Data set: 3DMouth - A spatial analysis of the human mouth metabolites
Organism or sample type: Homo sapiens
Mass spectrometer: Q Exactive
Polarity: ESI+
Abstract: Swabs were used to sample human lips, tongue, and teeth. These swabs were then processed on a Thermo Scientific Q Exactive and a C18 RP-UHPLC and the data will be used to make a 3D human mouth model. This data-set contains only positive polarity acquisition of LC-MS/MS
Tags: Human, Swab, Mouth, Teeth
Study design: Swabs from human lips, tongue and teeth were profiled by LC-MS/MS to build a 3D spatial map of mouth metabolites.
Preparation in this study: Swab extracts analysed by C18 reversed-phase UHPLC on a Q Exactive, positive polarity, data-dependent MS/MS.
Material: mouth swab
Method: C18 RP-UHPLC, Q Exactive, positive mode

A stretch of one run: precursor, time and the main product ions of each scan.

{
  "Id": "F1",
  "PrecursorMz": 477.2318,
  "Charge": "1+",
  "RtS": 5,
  "ions": [[83.0503,0.092],[111.0385,0.035],[111.0456,0.148],[127.0762,0.039],[129.0558,0.034],[155.0700,1.000],[156.0758,0.093],[173.0833,0.239],[217.1067,0.207],[261.1356,0.035]]
}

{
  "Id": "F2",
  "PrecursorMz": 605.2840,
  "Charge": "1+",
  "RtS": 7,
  "ions": [[103.0765,0.057],[111.0452,0.129],[112.0437,0.056],[155.0699,1.000],[156.0749,0.065],[159.8343,0.063],[173.0829,0.251],[213.9329,0.057],[217.1101,0.382],[218.1140,0.079],[377.9347,0.066]]
}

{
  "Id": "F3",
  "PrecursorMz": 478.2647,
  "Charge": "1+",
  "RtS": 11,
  "ions": [[111.0454,0.114],[155.0701,0.784],[156.0751,0.041],[173.0811,0.177],[217.1109,0.117],[389.1880,0.155],[433.2065,1.000],[434.2103,0.261],[478.2642,0.568]]
}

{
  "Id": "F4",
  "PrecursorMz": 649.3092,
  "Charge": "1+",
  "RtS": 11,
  "ions": [[81.0521,0.034],[83.0505,0.055],[111.0453,0.072],[118.9089,0.032],[155.0701,1.000],[156.0751,0.041],[173.0832,0.238],[217.1078,0.249],[415.7395,0.039],[425.1955,0.042],[513.1701,0.043],[649.3184,0.182]]
}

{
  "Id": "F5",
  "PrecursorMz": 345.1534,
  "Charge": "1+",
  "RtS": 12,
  "ions": [[111.0459,0.071],[132.9628,0.041],[155.0721,0.469],[173.0834,0.312],[217.1095,0.070],[308.8635,0.043],[345.1520,1.000]]
}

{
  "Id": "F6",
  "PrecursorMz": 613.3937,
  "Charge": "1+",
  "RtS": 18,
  "ions": [[114.0915,0.228],[158.1174,0.749],[159.1209,0.062],[289.2117,1.000],[290.2150,0.144]]
}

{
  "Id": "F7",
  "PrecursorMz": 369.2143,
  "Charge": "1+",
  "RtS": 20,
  "ions": [[114.0915,0.280],[158.1174,0.367],[174.8956,0.036],[176.1279,0.739],[177.1314,0.074],[194.0940,0.121],[196.8776,0.136],[202.1435,0.237],[212.8515,0.286],[214.8498,0.035],[238.1201,1.000],[239.1234,0.130],[240.1169,0.218],[245.1855,0.355],[250.8072,0.036],[289.2116,0.240],[290.2148,0.043],[369.2144,0.152]]
}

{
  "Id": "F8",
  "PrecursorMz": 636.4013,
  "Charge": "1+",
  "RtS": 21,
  "ions": [[112.8959,0.034],[114.0915,0.285],[158.1174,0.851],[159.1209,0.079],[212.8516,0.084],[289.2118,1.000],[290.2150,0.172]]
}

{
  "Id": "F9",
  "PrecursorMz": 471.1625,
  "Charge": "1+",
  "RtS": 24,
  "ions": [[84.0458,0.023],[110.0728,0.024],[114.0928,0.017],[127.0868,0.038],[129.1042,0.039],[155.0814,0.027],[158.1197,0.017],[174.8960,0.067],[196.8810,0.021],[198.8788,0.017],[212.8535,0.059],[214.8526,0.017],[226.1222,0.028],[244.1329,0.019],[289.2171,0.023],[336.9480,0.039],[439.2496,0.026],[471.1625,1.000]]
}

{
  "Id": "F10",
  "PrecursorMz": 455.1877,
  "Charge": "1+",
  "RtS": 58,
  "ions": [[84.0455,0.008],[84.0820,0.008],[126.0558,0.010],[127.0866,0.103],[129.1036,0.027],[138.0560,0.008],[155.0814,0.056],[204.0888,0.005],[244.1315,0.008],[455.1882,1.000]]
}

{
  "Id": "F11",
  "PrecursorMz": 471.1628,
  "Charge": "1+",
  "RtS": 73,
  "ions": [[84.0454,0.026],[86.0974,0.051],[98.0612,0.024],[98.1032,0.012],[103.0764,0.017],[107.9444,0.013],[110.0724,0.028],[114.0930,0.020],[126.0565,0.017],[127.0867,0.158],[129.1034,0.015],[130.9311,0.013],[133.0612,0.109],[155.0832,0.067],[249.7755,0.015],[316.1090,0.018],[466.8342,0.019],[471.1623,1.000]]
}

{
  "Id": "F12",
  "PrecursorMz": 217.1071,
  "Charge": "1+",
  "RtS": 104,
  "ions": [[83.0497,0.146],[83.0861,0.036],[85.0653,0.041],[87.0445,0.048],[89.0237,0.036],[89.0602,0.043],[101.0601,0.092],[111.0443,0.338],[114.0916,0.123],[127.0754,0.072],[129.0547,0.176],[155.0702,1.000],[156.0735,0.104],[173.0807,0.385],[174.0841,0.035],[194.9433,0.042],[199.0969,0.067],[217.1101,0.606]]
}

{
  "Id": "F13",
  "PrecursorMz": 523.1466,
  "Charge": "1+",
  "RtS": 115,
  "ions": [[178.9999,0.273],[271.0258,0.144],[288.0284,0.159],[289.0363,1.000],[290.0391,0.157],[291.0377,0.055],[306.0392,0.038],[307.0456,0.033]]
}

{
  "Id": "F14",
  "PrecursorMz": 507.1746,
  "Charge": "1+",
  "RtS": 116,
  "ions": [[163.0275,0.208],[181.0381,0.064],[273.0641,1.000],[274.0672,0.128],[291.0746,0.407],[292.0780,0.052],[507.1746,0.031]]
}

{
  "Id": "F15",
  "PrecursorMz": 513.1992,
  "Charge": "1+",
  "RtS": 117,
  "ions": [[151.0341,0.169],[173.0183,0.050],[173.0809,0.047],[253.0546,0.036],[257.0497,0.196],[257.1034,0.124],[258.0519,0.036],[259.0752,0.089],[279.0530,0.055],[279.0811,1.000],[280.0846,0.119],[385.0970,0.040]]
}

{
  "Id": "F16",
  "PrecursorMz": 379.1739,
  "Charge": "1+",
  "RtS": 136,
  "ions": [[84.0820,0.006],[86.0975,0.007],[88.0406,0.005],[114.0916,0.037],[136.0635,0.021],[188.0821,0.022],[214.0615,0.020],[261.1298,0.021],[361.1715,0.008],[362.1225,0.035],[379.1746,1.000]]
}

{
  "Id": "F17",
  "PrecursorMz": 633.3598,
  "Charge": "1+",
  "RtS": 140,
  "ions": [[111.0442,0.043],[114.0915,0.401],[155.0701,0.277],[158.1174,1.000],[159.1208,0.084],[173.0807,0.108],[217.1067,0.039],[389.1799,0.124],[633.3582,0.347]]
}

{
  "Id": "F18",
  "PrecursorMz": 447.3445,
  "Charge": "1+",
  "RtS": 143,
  "ions": [[84.0823,0.278],[86.0979,0.759],[103.0770,0.157],[110.0730,0.151],[120.0826,1.000],[121.0861,0.249],[129.1041,0.548],[149.0732,0.618],[155.0726,0.305],[167.1204,0.892],[168.1234,0.160],[175.0896,0.163],[186.1268,0.168],[193.1004,0.629],[233.1650,0.291],[234.1717,0.163],[301.0593,0.469],[319.0760,0.166]]
}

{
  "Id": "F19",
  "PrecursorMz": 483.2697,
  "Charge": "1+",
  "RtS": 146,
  "ions": [[83.0860,0.205],[121.0760,0.031],[149.0708,0.141],[167.0813,1.000],[168.0849,0.096],[249.1593,0.114]]
}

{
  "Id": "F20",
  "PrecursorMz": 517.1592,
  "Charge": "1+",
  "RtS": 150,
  "ions": [[273.0642,0.031],[301.0590,1.000],[302.0623,0.153],[319.0696,0.379],[320.0731,0.056]]
}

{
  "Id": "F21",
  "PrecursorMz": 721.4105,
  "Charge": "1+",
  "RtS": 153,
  "ions": [[111.0442,0.044],[114.0915,0.402],[155.0701,0.303],[158.1174,1.000],[159.1208,0.091],[173.0806,0.086],[217.1068,0.054],[477.2323,0.036],[721.4105,0.251]]
}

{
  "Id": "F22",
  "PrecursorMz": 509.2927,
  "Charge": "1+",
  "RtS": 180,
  "ions": [[120.0826,0.006],[136.0770,0.007],[155.0833,0.006],[167.1199,0.007],[173.0945,0.009],[509.2931,1.000]]
}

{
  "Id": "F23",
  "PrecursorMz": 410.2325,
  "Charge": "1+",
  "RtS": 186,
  "ions": [[111.0441,0.082],[149.0708,0.092],[155.0701,0.695],[156.0736,0.072],[173.0806,0.064],[193.0969,0.116],[217.1067,0.058],[233.1282,0.053],[241.0969,0.101],[259.1075,0.229],[260.1106,0.052],[263.1387,0.103],[277.1544,0.111],[303.1337,0.068],[321.1441,0.105],[347.1592,0.091],[365.1702,1.000],[366.1733,0.245]]
}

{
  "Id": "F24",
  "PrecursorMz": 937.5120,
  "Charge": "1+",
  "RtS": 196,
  "ions": [[111.0442,0.042],[114.0915,0.389],[155.0701,0.303],[158.1174,1.000],[159.1208,0.088],[173.0806,0.075],[217.1068,0.054],[244.1289,0.056],[937.5103,0.167]]
}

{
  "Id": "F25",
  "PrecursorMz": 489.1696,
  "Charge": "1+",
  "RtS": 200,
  "ions": [[145.0168,0.030],[163.0275,0.133],[181.0382,0.029],[207.0538,0.023],[251.0797,0.505],[252.0830,0.051],[255.0537,0.036],[273.0639,0.196],[274.0677,0.020],[291.0746,0.057],[317.0900,0.025],[361.1162,0.192],[362.1203,0.034],[489.1689,1.000]]
}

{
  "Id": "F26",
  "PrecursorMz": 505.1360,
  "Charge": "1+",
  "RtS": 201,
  "ions": [[123.0916,0.133],[167.1177,0.074],[178.9998,0.640],[245.0100,0.111],[245.0467,0.209],[267.0520,0.349],[271.0256,0.633],[272.0288,0.103],[288.0283,0.497],[289.0356,0.789],[290.0385,0.145],[306.0389,0.117],[315.0517,0.175],[355.0833,0.092],[376.0815,0.068],[377.0885,1.000],[378.0914,0.212],[505.1355,0.941]]
}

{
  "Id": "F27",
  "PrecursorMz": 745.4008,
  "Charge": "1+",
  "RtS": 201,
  "ions": [[745.3971,1.000]]
}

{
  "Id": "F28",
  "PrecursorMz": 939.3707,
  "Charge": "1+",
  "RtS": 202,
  "ions": [[163.0276,0.074],[251.0798,0.575],[252.0831,0.051],[255.0533,0.033],[273.0641,0.203],[291.0744,0.064],[317.0903,0.036],[361.1164,0.253],[362.1191,0.040],[489.1638,1.000],[490.1670,0.240]]
}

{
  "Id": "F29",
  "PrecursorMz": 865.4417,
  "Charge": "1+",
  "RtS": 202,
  "ions": [[83.0860,0.038],[123.0917,0.986],[124.0952,0.069],[149.0708,0.162],[167.0813,0.593],[168.0849,0.055],[315.1445,1.000],[316.1476,0.199],[397.2229,0.261],[398.2255,0.072],[415.2341,0.031]]
}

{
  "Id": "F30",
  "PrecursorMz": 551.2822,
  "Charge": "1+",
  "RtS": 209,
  "ions": [[551.2822,1.000]]
}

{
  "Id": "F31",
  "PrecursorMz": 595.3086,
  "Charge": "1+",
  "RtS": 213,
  "ions": [[595.3081,1.000]]
}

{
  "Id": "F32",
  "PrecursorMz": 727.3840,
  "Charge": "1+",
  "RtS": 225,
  "ions": [[149.0726,0.009],[155.0721,0.009],[215.1197,0.005],[361.1212,0.009],[727.3862,1.000]]
}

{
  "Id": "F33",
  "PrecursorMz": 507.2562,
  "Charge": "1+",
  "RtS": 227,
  "ions": [[491.3111,0.006],[507.2560,1.000]]
}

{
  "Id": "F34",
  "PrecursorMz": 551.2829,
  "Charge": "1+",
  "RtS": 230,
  "ions": [[273.0959,0.016],[551.2820,1.000]]
}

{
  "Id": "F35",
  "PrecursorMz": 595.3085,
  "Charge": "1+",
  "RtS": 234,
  "ions": [[595.2178,0.035],[595.3084,1.000]]
}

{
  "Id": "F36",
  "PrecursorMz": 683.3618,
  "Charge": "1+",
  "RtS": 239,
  "ions": [[683.3604,1.000]]
}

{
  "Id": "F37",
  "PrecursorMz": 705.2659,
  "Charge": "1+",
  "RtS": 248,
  "ions": [[103.0756,0.067],[145.0167,0.024],[147.1014,0.026],[163.0275,0.184],[181.0380,0.057],[207.0539,0.023],[251.0798,0.760],[252.0832,0.074],[255.0534,0.058],[273.0641,0.441],[274.0674,0.046],[291.0746,0.141],[317.0905,0.043],[361.1164,0.333],[362.1194,0.060],[471.1536,0.032],[489.1639,0.056],[705.2665,1.000]]
}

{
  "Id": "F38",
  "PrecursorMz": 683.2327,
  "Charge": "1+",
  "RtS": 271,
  "ions": [[89.0610,0.010],[103.0756,0.020],[111.0455,0.022],[114.0929,0.012],[129.0560,0.010],[149.0724,0.009],[155.0701,0.113],[158.1175,0.017],[173.0807,0.064],[217.1066,0.069],[219.0784,0.007],[261.1370,0.011],[389.1874,0.014],[433.2057,0.050],[649.3078,0.019],[683.2318,1.000]]
}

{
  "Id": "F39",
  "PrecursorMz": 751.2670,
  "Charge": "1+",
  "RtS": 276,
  "ions": [[103.0768,0.008],[149.0712,0.010],[155.0722,0.015],[173.0832,0.006],[217.1100,0.007],[219.0797,0.006],[376.1335,0.010],[751.2671,1.000]]
}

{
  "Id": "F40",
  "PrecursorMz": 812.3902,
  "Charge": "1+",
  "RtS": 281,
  "ions": [[111.0442,0.184],[129.0546,0.065],[155.0701,1.000],[156.0735,0.076],[173.0807,0.683],[174.0840,0.059],[217.1068,0.568],[218.1101,0.060],[259.1073,0.081],[261.1328,0.058],[345.1542,0.057],[389.1800,0.202],[433.2062,0.335],[434.2100,0.079],[561.2535,0.048],[605.2801,0.048],[649.3059,0.084],[797.3687,0.071]]
}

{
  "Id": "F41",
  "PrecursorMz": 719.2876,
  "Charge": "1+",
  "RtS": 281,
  "ions": [[89.0602,0.009],[103.0756,0.019],[111.0451,0.005],[114.0928,0.005],[120.0824,0.006],[133.0871,0.005],[149.0710,0.012],[155.0700,0.016],[173.0808,0.009],[217.1073,0.015],[219.0797,0.005],[225.0425,0.016],[251.0838,0.007],[719.2877,1.000]]
}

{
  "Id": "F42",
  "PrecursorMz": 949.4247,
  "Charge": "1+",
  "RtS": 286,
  "ions": [[84.0821,0.033],[86.0977,0.036],[103.0766,0.024],[110.0721,0.013],[111.0452,0.026],[120.0823,0.042],[129.1038,0.030],[136.0774,0.039],[155.0699,0.125],[156.0757,0.027],[158.1188,0.012],[173.0830,0.039],[217.1064,0.053],[219.0791,0.035],[433.2108,0.013],[473.2079,0.033],[689.3135,0.033],[949.4237,1.000]]
}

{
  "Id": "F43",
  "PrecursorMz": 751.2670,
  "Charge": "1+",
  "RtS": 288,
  "ions": [[103.0756,0.011],[155.0701,0.010],[751.2672,1.000]]
}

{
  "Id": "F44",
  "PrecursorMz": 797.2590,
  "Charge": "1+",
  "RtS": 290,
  "ions": [[87.0446,0.044],[111.0444,0.040],[155.0701,0.219],[163.0277,0.092],[173.0807,0.055],[217.1068,0.056],[251.0799,0.841],[252.0835,0.075],[255.0534,0.044],[259.1069,0.040],[273.0641,0.218],[291.0745,0.049],[317.0902,0.065],[361.1166,1.000],[362.1200,0.158],[471.1534,0.240],[472.1573,0.060],[577.2164,0.043]]
}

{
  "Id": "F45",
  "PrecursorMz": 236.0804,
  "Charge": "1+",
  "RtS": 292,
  "ions": [[89.0605,0.137],[101.0610,0.168],[111.0453,0.271],[129.0558,0.154],[155.0701,0.871],[159.0509,0.059],[163.0298,0.388],[172.0584,0.062],[173.0811,0.306],[179.1089,0.066],[181.0398,0.078],[181.0639,0.140],[193.0978,0.287],[214.0889,0.230],[217.1090,0.067],[218.1127,0.047],[229.0785,0.050],[236.0802,1.000]]
}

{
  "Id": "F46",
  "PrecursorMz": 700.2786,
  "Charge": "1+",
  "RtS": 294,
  "ions": [[86.0969,0.037],[103.1233,0.032],[155.0701,0.173],[163.0276,0.042],[219.0762,0.090],[251.0799,0.081],[273.0640,0.081],[376.1330,1.000],[377.1354,0.112]]
}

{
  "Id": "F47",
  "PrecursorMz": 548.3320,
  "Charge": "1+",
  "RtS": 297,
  "ions": [[95.0163,0.042],[103.0756,1.000],[104.0789,0.050],[115.0755,0.040],[147.0470,0.146],[147.1014,0.297],[155.0701,0.043],[159.1014,0.045],[181.0708,0.051],[191.0731,0.063],[207.0864,0.091],[235.0990,0.033],[251.1125,0.088],[263.1127,0.036]]
}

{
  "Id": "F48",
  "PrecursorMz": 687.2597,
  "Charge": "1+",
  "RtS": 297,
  "ions": [[155.0722,0.007],[687.2617,1.000]]
}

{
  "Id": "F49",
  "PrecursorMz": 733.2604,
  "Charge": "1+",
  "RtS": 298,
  "ions": [[103.0756,0.063],[155.0700,0.284],[163.0275,0.218],[173.0807,0.072],[181.0380,0.053],[217.1069,0.077],[251.0798,1.000],[252.0829,0.090],[255.0535,0.100],[273.0641,0.465],[274.0669,0.060],[291.0746,0.120],[317.0897,0.054],[361.1163,0.460],[362.1201,0.084],[471.1524,0.068],[649.3057,0.111],[733.2578,0.861]]
}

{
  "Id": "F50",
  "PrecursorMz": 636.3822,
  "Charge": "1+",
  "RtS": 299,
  "ions": [[87.0445,0.030],[89.0601,0.045],[95.0163,0.038],[103.0756,1.000],[104.0790,0.054],[115.0755,0.039],[117.0912,0.032],[133.0859,0.030],[147.0470,0.133],[147.1014,0.265],[155.0700,0.040],[159.1015,0.043],[181.0708,0.030],[191.0731,0.061],[207.0864,0.059],[235.0990,0.032],[251.1125,0.056],[263.1124,0.032]]
}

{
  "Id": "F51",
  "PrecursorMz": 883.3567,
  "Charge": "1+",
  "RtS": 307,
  "ions": [[83.0505,0.009],[111.0442,0.025],[129.0562,0.009],[155.0701,0.159],[156.0756,0.014],[173.0807,0.066],[217.1069,0.067],[261.1373,0.010],[389.1794,0.010],[405.1693,0.009],[433.2046,0.031],[561.2537,0.013],[647.2562,0.009],[709.3153,0.021],[717.2849,0.014],[735.2924,0.026],[736.3110,0.010],[883.3570,1.000]]
}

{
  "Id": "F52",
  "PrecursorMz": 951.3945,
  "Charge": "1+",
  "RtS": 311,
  "ions": [[84.0821,0.009],[86.0977,0.011],[110.0725,0.006],[111.0452,0.006],[114.0929,0.008],[120.0809,0.016],[129.1038,0.007],[136.0756,0.018],[155.0701,0.032],[156.0757,0.006],[158.1176,0.010],[173.0834,0.010],[217.1100,0.006],[219.0801,0.006],[777.3480,0.010],[907.4020,0.019],[908.4067,0.013],[951.3930,1.000]]
}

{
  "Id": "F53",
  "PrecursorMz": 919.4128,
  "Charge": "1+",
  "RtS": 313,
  "ions": [[84.0821,0.005],[155.0703,0.012],[399.1694,0.006],[469.2137,0.006],[473.1975,0.009],[543.2415,0.007],[615.2592,0.009],[685.3007,0.007],[689.2969,0.009],[759.3571,0.007],[831.3802,0.006],[919.4131,1.000]]
}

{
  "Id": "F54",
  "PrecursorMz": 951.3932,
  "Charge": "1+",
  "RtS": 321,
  "ions": [[155.0720,0.012],[219.0797,0.006],[473.2072,0.007],[543.2387,0.008],[759.3553,0.007],[777.3696,0.006],[907.4001,0.017],[908.4015,0.010],[951.3925,1.000]]
}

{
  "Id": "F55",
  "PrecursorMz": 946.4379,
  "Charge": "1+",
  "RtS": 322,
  "ions": [[83.0496,0.047],[111.0442,0.172],[155.0700,1.000],[156.0734,0.083],[173.0806,0.302],[217.1067,0.434],[218.1100,0.048],[219.0760,0.471],[220.0793,0.058],[261.1327,0.102],[281.1125,0.104],[325.1388,0.071],[389.1797,0.070],[433.2061,0.236],[434.2093,0.057],[435.1739,0.076],[649.3055,0.104],[929.4115,0.056]]
}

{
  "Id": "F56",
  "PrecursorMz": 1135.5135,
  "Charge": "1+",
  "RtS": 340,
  "ions": [[103.0767,0.011],[111.0455,0.012],[155.0702,0.046],[173.0822,0.005],[184.0742,0.006],[217.1096,0.010],[270.3151,0.101],[271.3181,0.026],[311.2635,0.012],[473.2090,0.014],[494.3297,0.006],[543.2521,0.012],[615.2776,0.013],[685.3162,0.012],[689.3099,0.010],[901.4162,0.009],[1135.5128,1.000]]
}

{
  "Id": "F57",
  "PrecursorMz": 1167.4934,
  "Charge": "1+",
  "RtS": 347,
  "ions": [[155.0703,0.045],[156.0756,0.010],[173.0827,0.014],[184.0752,0.009],[217.1102,0.011],[220.0816,0.005],[473.2071,0.011],[975.4598,0.005],[1123.5244,0.013],[1124.5197,0.013],[1167.4927,1.000]]
}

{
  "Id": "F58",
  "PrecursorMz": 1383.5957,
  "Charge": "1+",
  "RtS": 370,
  "ions": [[90.0170,0.018],[111.0446,0.036],[129.0564,0.019],[155.0700,0.306],[156.0745,0.075],[173.0820,0.083],[184.0737,0.025],[217.1076,0.061],[219.0773,0.031],[220.0808,0.023],[287.9105,0.021],[1244.3716,0.023],[1383.5933,1.000]]
}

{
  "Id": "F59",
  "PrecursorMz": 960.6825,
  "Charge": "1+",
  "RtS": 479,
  "ions": [[81.0704,0.036],[83.0860,0.031],[87.0445,0.049],[89.0601,0.271],[95.0859,0.037],[133.0858,0.179],[177.1119,0.050],[309.2782,1.000],[310.2815,0.217]]
}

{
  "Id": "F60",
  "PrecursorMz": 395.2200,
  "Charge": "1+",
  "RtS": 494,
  "ions": [[116.9733,0.398],[116.9858,0.249],[145.0156,0.252],[158.9949,0.335],[173.0106,0.641],[174.9922,0.899],[177.0079,0.600],[187.0287,0.256],[189.0054,1.000],[191.0036,0.289],[203.0209,0.317],[313.1667,0.252],[331.1772,0.939],[332.1801,0.262],[333.1726,0.327],[349.1877,0.832],[351.1833,0.279],[367.1982,0.302]]
}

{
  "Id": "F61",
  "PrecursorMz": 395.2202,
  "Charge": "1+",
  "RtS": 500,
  "ions": [[116.9720,0.385],[116.9846,0.247],[158.9949,0.349],[173.0106,0.657],[174.9901,0.842],[177.0079,0.533],[187.0289,0.258],[189.0055,0.862],[191.0037,0.235],[191.0238,0.227],[203.0210,0.251],[331.1772,0.947],[332.1798,0.249],[333.1731,0.319],[349.1877,1.000],[350.1906,0.233],[351.1831,0.300],[367.1983,0.359]]
}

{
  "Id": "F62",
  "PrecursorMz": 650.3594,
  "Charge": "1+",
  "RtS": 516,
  "ions": [[89.0602,0.048],[91.0578,0.044],[103.0757,1.000],[104.0789,0.052],[115.0755,0.033],[133.0858,0.030],[147.0471,0.040],[147.1014,0.267],[159.1015,0.031],[181.0708,0.039],[191.0732,0.033],[207.0865,0.068],[225.0426,0.191],[226.0429,0.039],[237.0788,0.129],[251.1124,0.042],[255.0895,0.059],[281.1049,0.050]]
}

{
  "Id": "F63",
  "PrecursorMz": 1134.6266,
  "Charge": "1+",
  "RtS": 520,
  "ions": [[89.0611,0.046],[95.0174,0.030],[103.0757,1.000],[104.0802,0.045],[117.0910,0.031],[133.0877,0.032],[147.0471,0.069],[147.1015,0.260],[155.0702,0.042],[167.0556,0.033],[181.0737,0.054],[207.0864,0.035],[225.0427,0.050],[237.0829,0.048],[251.1166,0.031],[299.0617,0.119]]
}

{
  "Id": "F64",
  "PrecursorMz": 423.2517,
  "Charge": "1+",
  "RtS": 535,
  "ions": [[116.9721,0.281],[116.9846,0.198],[145.0156,0.238],[158.9951,0.236],[173.0107,0.508],[174.9900,0.716],[177.0080,0.461],[185.0107,0.216],[187.0290,0.251],[189.0056,0.853],[191.0239,0.212],[203.0210,0.322],[341.1977,0.279],[359.2086,1.000],[360.2115,0.245],[361.2039,0.267],[377.2196,0.653],[395.2290,0.243]]
}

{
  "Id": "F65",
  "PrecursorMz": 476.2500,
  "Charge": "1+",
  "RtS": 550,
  "ions": [[89.0607,0.049],[90.9782,0.105],[111.0454,0.109],[155.0118,0.044],[155.0701,1.000],[156.0760,0.109],[173.0809,0.239],[183.0442,0.053],[200.2371,0.419],[201.2432,0.053],[217.1070,0.194],[251.0467,0.259],[307.1141,0.155],[363.1714,0.235],[364.1818,0.046],[389.1875,0.159],[433.2065,0.876],[434.2188,0.148]]
}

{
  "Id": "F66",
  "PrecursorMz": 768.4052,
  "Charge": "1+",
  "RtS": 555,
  "ions": [[89.0602,0.046],[103.0757,1.000],[104.0790,0.052],[115.0755,0.034],[147.0471,0.089],[147.1014,0.255],[149.0446,0.044],[167.0553,0.128],[191.0732,0.038],[207.0865,0.034],[225.0425,0.055],[237.0788,0.069],[299.0612,0.144],[300.0620,0.043],[311.0973,0.045],[768.4037,0.033]]
}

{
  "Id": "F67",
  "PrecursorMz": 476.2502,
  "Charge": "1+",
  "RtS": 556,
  "ions": [[90.9777,0.049],[103.0767,0.053],[111.0456,0.132],[129.0563,0.043],[155.0701,0.942],[156.0749,0.051],[173.0812,0.248],[183.0429,0.041],[200.2370,0.465],[201.2432,0.109],[217.1075,0.204],[251.0485,0.041],[307.1136,0.046],[363.1785,0.101],[364.1805,0.038],[389.1861,0.115],[433.2065,1.000],[434.2089,0.268]]
}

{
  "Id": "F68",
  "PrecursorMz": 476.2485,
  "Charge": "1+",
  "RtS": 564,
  "ions": [[111.0456,0.124],[129.0559,0.032],[155.0702,1.000],[156.0758,0.127],[173.0807,0.246],[200.2372,0.784],[201.2429,0.104],[217.1075,0.208],[389.1878,0.161],[433.2066,0.883],[434.2092,0.206]]
}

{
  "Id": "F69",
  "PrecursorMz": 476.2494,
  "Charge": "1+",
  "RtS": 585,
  "ions": [[98.9846,0.301],[111.0441,0.151],[130.1603,0.033],[155.0702,1.000],[156.0748,0.062],[173.0811,0.264],[200.2371,0.834],[201.2404,0.204],[217.1102,0.165],[389.1858,0.116],[433.2067,0.796],[434.2088,0.200]]
}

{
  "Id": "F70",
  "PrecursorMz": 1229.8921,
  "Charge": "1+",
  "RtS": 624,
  "ions": [[87.0447,0.014],[89.0607,0.049],[91.0582,0.013],[95.0168,0.014],[103.0757,0.383],[104.0795,0.029],[117.0919,0.014],[147.1015,0.082],[225.0448,0.027],[309.2804,0.015],[310.2839,0.012],[947.6350,0.049],[948.6272,0.029],[1229.8832,1.000]]
}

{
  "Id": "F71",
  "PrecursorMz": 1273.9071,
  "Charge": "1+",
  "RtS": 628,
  "ions": [[87.0448,0.012],[89.0608,0.015],[91.0580,0.013],[103.0757,0.332],[147.0483,0.013],[147.1009,0.062],[225.0429,0.012],[309.2816,0.019],[310.2840,0.013],[991.6511,0.041],[992.6717,0.016],[1273.9094,1.000]]
}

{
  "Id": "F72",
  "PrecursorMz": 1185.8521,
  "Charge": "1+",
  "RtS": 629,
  "ions": [[89.0611,0.042],[103.0757,0.326],[104.0799,0.018],[147.0489,0.020],[147.1033,0.068],[225.0459,0.021],[309.2837,0.021],[903.6097,0.037],[904.6208,0.024],[1185.8561,1.000]]
}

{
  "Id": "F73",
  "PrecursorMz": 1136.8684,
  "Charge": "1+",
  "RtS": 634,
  "ions": [[81.0704,0.033],[83.0860,0.030],[95.0859,0.039],[103.0757,0.113],[309.2784,1.000],[310.2818,0.192]]
}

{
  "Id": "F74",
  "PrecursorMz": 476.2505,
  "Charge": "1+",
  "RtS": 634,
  "ions": [[111.0457,0.099],[155.0701,0.989],[156.0757,0.100],[173.0831,0.198],[200.2372,1.000],[201.2407,0.190],[217.1067,0.186],[389.1874,0.115],[433.2065,0.706],[434.2119,0.208]]
}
